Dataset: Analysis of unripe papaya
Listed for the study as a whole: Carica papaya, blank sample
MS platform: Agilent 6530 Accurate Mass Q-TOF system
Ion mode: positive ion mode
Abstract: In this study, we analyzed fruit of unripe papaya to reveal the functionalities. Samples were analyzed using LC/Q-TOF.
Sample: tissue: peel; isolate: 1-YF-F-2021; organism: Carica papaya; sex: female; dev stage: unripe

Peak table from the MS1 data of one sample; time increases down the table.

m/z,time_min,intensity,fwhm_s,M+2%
959.964,12.18,2.1e3,10,-
176.029,12.19,1.7e3,8,-
186.964,12.19,1.5e3,5,-
98.974,12.21,1.3e3,4,-
99.968,12.22,1.4e3,35,-
142.963,12.24,2.3e3,19,-
189.964,12.24,1.6e3,2,-
100.934,12.24,1.5e3,3,-
312.088,12.24,1.4e3,6,-
154.965,12.24,1.3e3,1,-
112.956,12.26,1.5e3,5,-
130.924,12.26,1.5e3,3,-
189.968,12.26,1.4e3,4,-
159.970,12.26,1.3e3,14,-
98.980,12.26,1.2e3,2,-
176.028,12.28,1.7e3,14,-
182.985,12.29,2.6e3,3,-
186.964,12.29,1.6e3,1,-
157.994,12.31,2.9e3,2,-
217.957,12.31,1.3e3,11,-
130.926,12.33,2.0e3,23,-
172.970,12.33,1.4e3,2,-
140.955,12.33,3.0e3,27,-
186.961,12.34,1.6e3,9,-
131.930,12.34,1.5e3,22,-
112.958,12.35,1.8e3,18,-
99.926,12.35,1.4e3,12,-
113.963,12.36,2.3e3,57,-
100.934,12.36,1.5e3,5,-
189.967,12.36,1.4e3,4,-
98.973,12.36,1.3e3,2,-
121.138,12.38,1.7e3,18,-
172.968,12.40,1.3e3,2,-
237.977,12.40,1.3e3,4,-
204.984,12.41,1.9e3,9,-
142.962,12.43,1.9e3,6,-
959.965,12.43,2.0e3,12,-
189.965,12.43,1.5e3,4,-
114.981,12.43,1.7e3,11,-
172.972,12.44,1.2e3,2,-
154.967,12.44,1.6e3,18,-
100.935,12.44,1.4e3,2,-
176.029,12.45,1.4e3,4,-
143.959,12.46,1.7e3,15,-
186.963,12.48,2.0e3,3,-
131.931,12.50,1.4e3,7,-
186.968,12.50,1.3e3,2,-
130.925,12.50,1.9e3,7,-
124.962,12.51,1.4e3,5,-
204.984,12.52,1.6e3,12,-
114.982,12.52,1.9e3,42,-
233.987,12.52,1.2e3,10,-
172.970,12.53,1.3e3,14,-
189.966,12.54,1.4e3,7,-
116.053,12.55,2.3e3,22,-
131.930,12.57,1.9e3,5,-
121.138,12.59,1.8e3,15,-
100.940,12.59,1.3e3,4,-
237.979,12.60,1.7e3,18,-
154.965,12.60,1.3e3,2,-
186.962,12.61,1.7e3,15,-
217.956,12.62,1.5e3,17,-
233.983,12.64,1.2e3,1,-
130.926,12.65,1.7e3,13,-
99.968,12.65,1.3e3,12,-
176.027,12.68,1.7e3,11,-
154.966,12.68,1.4e3,5,-
191.954,12.68,2.6e3,41,-
77.502,12.68,1.3e3,2,-
142.966,12.69,1.3e3,2,-
139.966,12.73,1.9e3,30,-
182.984,12.74,2.9e3,5,-
109.944,12.74,1.3e3,20,-
112.958,12.77,1.5e3,10,-
189.965,12.77,1.7e3,11,-
172.969,12.78,1.7e3,2,-
130.924,12.78,1.6e3,1,-
204.982,12.79,1.8e3,8,-
217.956,12.80,1.2e3,4,-
100.937,12.80,1.3e3,4,-
130.926,12.82,1.6e3,19,-
131.932,12.82,1.3e3,3,-
204.984,12.83,1.9e3,27,-
186.961,12.83,1.4e3,6,-
142.962,12.84,2.2e3,25,-
132.938,12.84,1.3e3,7,-
237.979,12.84,1.4e3,3,-
121.138,12.85,2.0e3,5,-
694.139,12.86,1.2e3,21,-
159.967,12.87,1.3e3,5,-
122.053,12.89,2.9e3,22,-
114.979,12.89,1.4e3,4,-
143.960,12.89,1.4e3,34,-
126.966,12.89,1.2e3,19,-
112.961,12.90,1.4e3,2,-
99.925,12.90,1.3e3,4,-
131.930,12.92,1.6e3,9,-
182.982,12.92,3.0e3,26,-
150.045,12.93,1.4e3,42,-
99.968,12.93,1.4e3,21,-
191.954,12.95,2.2e3,9,-
189.967,12.96,1.2e3,2,-
237.978,12.97,1.3e3,6,-
98.973,12.97,1.2e3,3,-
959.963,12.97,1.8e3,4,-
121.139,12.97,1.5e3,4,-
70.958,12.99,1.4e3,21,-
142.961,12.99,1.7e3,5,-
172.975,13.00,1.2e3,3,-
186.962,13.00,1.4e3,8,-
154.967,13.01,1.5e3,18,-
237.980,13.02,1.4e3,4,-
189.968,13.02,1.3e3,2,-
233.988,13.02,1.2e3,7,-
959.965,13.04,1.6e3,17,-
233.984,13.05,1.4e3,5,-
176.029,13.05,1.5e3,30,-
237.977,13.09,1.3e3,6,-
186.958,13.10,1.5e3,2,-
217.955,13.10,1.2e3,7,-
172.973,13.11,1.3e3,2,-
191.953,13.13,2.2e3,15,-
112.957,13.13,1.5e3,22,-
130.928,13.14,1.2e3,3,-
191.956,13.15,2.0e3,2,-
111.983,13.15,1.6e3,1,-
131.930,13.16,1.7e3,11,-
172.969,13.16,1.2e3,2,-
182.983,13.17,3.0e3,3,-
130.925,13.17,1.3e3,10,-
142.961,13.18,1.6e3,7,-
142.964,13.21,1.3e3,4,-
186.965,13.23,1.4e3,2,-
139.964,13.24,1.5e3,4,-
117.935,13.29,1.8e3,74,-
182.981,13.30,3.0e3,10,-
186.962,13.30,1.6e3,6,-
159.968,13.30,1.4e3,13,-
191.955,13.32,1.9e3,18,-
124.962,13.32,1.3e3,11,-
130.924,13.32,1.3e3,4,-
158.000,13.34,3.0e3,6,-
139.967,13.34,1.3e3,5,-
130.926,13.34,1.2e3,17,-
131.930,13.35,1.7e3,10,-
87.925,13.35,2.1e3,18,-
143.959,13.35,1.4e3,11,-
176.027,13.35,1.3e3,8,-
100.932,13.36,1.3e3,5,-
157.997,13.36,3.0e3,1,-
121.138,13.37,1.7e3,6,-
249.997,13.37,2.5e3,3,-
172.976,13.37,1.2e3,2,-
122.053,13.40,2.7e3,21,-
114.982,13.41,1.7e3,21,-
186.961,13.42,1.8e3,8,-
157.966,13.43,2.0e3,29,-
182.981,13.45,2.5e3,9,-
112.958,13.47,1.6e3,18,-
959.964,13.48,1.8e3,21,-
371.236,13.51,1.5e3,12,-
189.971,13.51,1.3e3,5,-
186.957,13.52,1.7e3,4,-
154.967,13.54,1.3e3,24,-
176.028,13.55,1.3e3,3,-
142.962,13.56,1.7e3,22,-
159.964,13.58,1.2e3,3,-
200.000,13.59,1.6e3,24,-
139.966,13.59,1.4e3,4,-
175.975,13.60,3.0e3,4,-
124.962,13.62,1.4e3,26,-
139.966,13.66,1.3e3,2,-
99.926,13.67,1.4e3,45,-
176.027,13.67,1.3e3,9,-
114.978,13.68,1.3e3,1,-
959.965,13.70,1.7e3,22,-
182.982,13.70,2.3e3,38,-
142.959,13.70,1.6e3,2,-
139.966,13.71,1.4e3,6,-
186.963,13.72,1.3e3,2,-
112.957,13.73,1.5e3,8,-
249.997,13.74,1.6e3,7,-
130.966,13.75,2.3e3,58,-
172.973,13.76,1.4e3,7,-
186.962,13.78,1.6e3,2,-
154.968,13.78,1.3e3,2,-
186.956,13.79,1.6e3,2,-
142.962,13.80,1.5e3,18,-
176.928,13.81,2.1e3,2,-
111.984,13.82,1.7e3,40,-
191.958,13.82,1.2e3,1,-
131.932,13.84,1.3e3,1,-
186.959,13.84,1.5e3,5,-
121.139,13.86,1.7e3,15,-
139.966,13.86,1.3e3,5,-
249.996,13.87,1.5e3,10,-
172.974,13.88,1.3e3,3,-
232.980,13.90,2.9e3,21,-
112.958,13.90,1.5e3,11,-
176.930,13.92,1.6e3,13,-
